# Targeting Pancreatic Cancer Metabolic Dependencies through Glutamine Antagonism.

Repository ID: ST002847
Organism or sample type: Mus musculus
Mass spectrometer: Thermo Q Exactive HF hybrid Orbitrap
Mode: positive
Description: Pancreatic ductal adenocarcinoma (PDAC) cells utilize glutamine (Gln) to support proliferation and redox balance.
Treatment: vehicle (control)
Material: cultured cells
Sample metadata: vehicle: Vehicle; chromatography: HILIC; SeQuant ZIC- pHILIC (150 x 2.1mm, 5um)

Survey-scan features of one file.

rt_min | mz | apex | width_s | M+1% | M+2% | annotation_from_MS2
9.59 | 156.074 | 5.3e5 | 16 | - | - |
9.59 | 98.078 | 4.0e5 | 15 | - | - |
9.64 | 236.072 | 3.2e5 | 60 | - | - |
9.64 | 146.081 | 3.0e5 | 14 | - | - |
9.72 | 162.112 | 3.0e6 | 13 | 3 | - |
9.76 | 146.117 | 9.4e5 | 13 | 4 | - |
9.87 | 213.098 | 3.8e6 | 9 | - | - |
9.87 | 123.055 | 3.4e5 | 10 | - | - |
9.87 | 204.087 | 2.5e5 | 19 | - | - |
9.89 | 173.092 | 2.5e6 | 14 | 4 | - |
9.91 | 244.129 | 5.4e5 | 13 | 10 | - |
9.98 | 234.077 | 9.6e6 | 64 | - | - |
9.98 | 385.128 | 2.6e6 | 14 | 9 | 3 |
9.98 | 250.051 | 1.8e6 | 57 | 5 | - |
9.98 | 344.090 | 8.9e5 | 12 | 9 | 2 |
9.98 | 596.215 | 4.1e5 | 14 | 20 | 9 |
10.00 | 213.098 | 3.7e6 | 8 | - | - |
10.02 | 104.071 | 5.9e5 | 70 | - | - |
10.06 | 203.053 | 2.7e5 | 18 | 7 | - |
10.08 | 247.057 | 4.0e5 | 11 | 4 | - |
10.12 | 166.053 | 6.2e6 | 13 | 3 | 3 |
10.12 | 188.035 | 1.3e6 | 12 | 2 | 2 |
10.12 | 149.027 | 7.3e5 | 13 | 3 | - |
10.14 | 203.102 | 8.8e5 | 14 | 5 | - |
10.14 | 270.119 | 2.6e5 | 17 | 11 | - |
10.23 | 406.131 | 7.6e5 | 13 | 11 | - |
10.23 | 147.022 | 3.4e5 | 12 | - | - |
10.23 | 118.086 | 2.5e5 | 14 | - | - |
10.25 | 235.080 | 5.8e5 | 46 | - | - |
10.25 | 201.016 | 4.9e5 | 12 | 4 | - |
10.36 | 112.051 | 2.9e5 | 56 | - | - |
10.38 | 205.068 | 1.2e7 | 15 | 6 | 1 |
10.50 | 183.086 | 9.2e5 | 11 | 4 | - |
10.50 | 168.069 | 2.8e5 | 60 | - | - |
10.53 | 213.098 | 5.6e6 | 33 | 9 | 4 |
10.53 | 214.090 | 3.4e6 | 88 | 6 | 1 |
10.60 | 310.113 | 1.3e6 | 10 | 7 | - |
10.60 | 274.092 | 1.3e6 | 11 | 8 | - |
10.60 | 292.102 | 6.6e5 | 10 | 8 | - |
10.65 | 193.082 | 5.7e5 | 15 | - | - |
10.74 | 213.098 | 4.5e6 | 10 | - | - |
10.74 | 122.081 | 2.0e6 | 14 | 3 | - |
10.74 | 125.000 | 5.6e5 | 5 | - | - |
10.76 | 713.065 | 4.8e5 | 11 | 9 | 74 |
10.76 | 338.049 | 3.9e5 | 13 | - | - |
10.76 | 711.068 | 3.8e5 | 10 | 11 | - |
10.76 | 340.046 | 3.3e5 | 13 | - | - |
10.76 | 446.052 | 2.7e5 | 10 | - | - |
10.78 | 444.055 | 2.8e5 | 10 | - | - |
10.83 | 258.183 | 1.1e6 | 7 | 17 | - |
10.83 | 258.033 | 1.1e6 | 11 | 16 | - |
10.86 | 184.073 | 4.5e6 | 12 | 4 | - |
10.86 | 98.984 | 6.9e5 | 12 | - | - |
10.86 | 440.059 | 6.8e5 | 12 | - | - |
10.86 | 132.104 | 5.1e5 | 7 | - | - |
10.86 | 121.889 | 4.3e5 | 13 | - | - |
10.86 | 283.110 | 3.9e5 | 13 | - | - |
10.86 | 257.131 | 3.7e5 | 10 | - | - |
10.86 | 257.211 | 3.6e5 | 17 | - | - |
10.86 | 259.013 | 3.5e5 | 15 | - | - |
10.86 | 164.029 | 2.9e5 | 5 | - | - |
10.86 | 487.654 | 2.8e5 | 14 | - | - |
10.88 | 258.110 | 5.8e8 | 13 | 9 | 1 |
10.88 | 104.107 | 1.5e7 | 13 | 3 | - |
10.88 | 362.083 | 4.4e6 | 12 | 6 | 2 |
10.88 | 125.000 | 1.9e6 | 13 | - | - |
10.88 | 284.106 | 1.6e6 | 12 | 9 | - |
10.88 | 361.086 | 9.7e5 | 12 | - | - |
10.88 | 86.097 | 4.8e5 | 14 | - | - |
10.91 | 336.086 | 5.6e6 | 14 | 6 | 2 |
10.91 | 515.211 | 2.1e6 | 8 | 15 | - | C16H41N2O12P2+
10.91 | 262.102 | 1.2e6 | 10 | - | - |
10.91 | 78.034 | 5.4e5 | 8 | - | - |
10.91 | 121.887 | 4.2e5 | 9 | - | - |
10.91 | 78.012 | 3.6e5 | 8 | - | - |
10.91 | 261.605 | 2.8e5 | 10 | - | - |
10.91 | 221.018 | 2.5e5 | 9 | - | - |
10.93 | 280.091 | 7.1e6 | 11 | 6 | - |
10.93 | 132.104 | 1.8e6 | 6 | 5 | - |
10.93 | 343.163 | 1.1e6 | 13 | 10 | - |
10.93 | 537.192 | 9.4e5 | 8 | - | - |
10.93 | 389.178 | 8.4e5 | 8 | - | - |
10.93 | 296.065 | 7.6e5 | 12 | - | - |
10.93 | 469.196 | 6.9e5 | 8 | - | - |
10.93 | 121.910 | 6.3e5 | 13 | - | - |
10.93 | 132.048 | 6.2e5 | 11 | - | - |
10.93 | 78.068 | 5.5e5 | 7 | - | - |
10.93 | 78.034 | 4.3e5 | 8 | - | - |
10.93 | 258.261 | 3.9e5 | 11 | - | - |
10.93 | 78.011 | 3.8e5 | 8 | - | - |
10.93 | 78.022 | 3.6e5 | 8 | - | - |
10.93 | 491.178 | 2.6e5 | 9 | - | - |
10.97 | 132.061 | 4.9e5 | 9 | - | - |
10.97 | 121.932 | 4.7e5 | 11 | - | - |
10.97 | 78.010 | 4.6e5 | 6 | - | - |
10.97 | 78.023 | 3.7e5 | 13 | - | - |
10.97 | 487.644 | 3.3e5 | 12 | - | - |
10.99 | 120.066 | 2.4e7 | 14 | 3 | - |
10.99 | 102.055 | 4.6e6 | 16 | 3 | - |
10.99 | 102.128 | 8.8e5 | 16 | - | - |
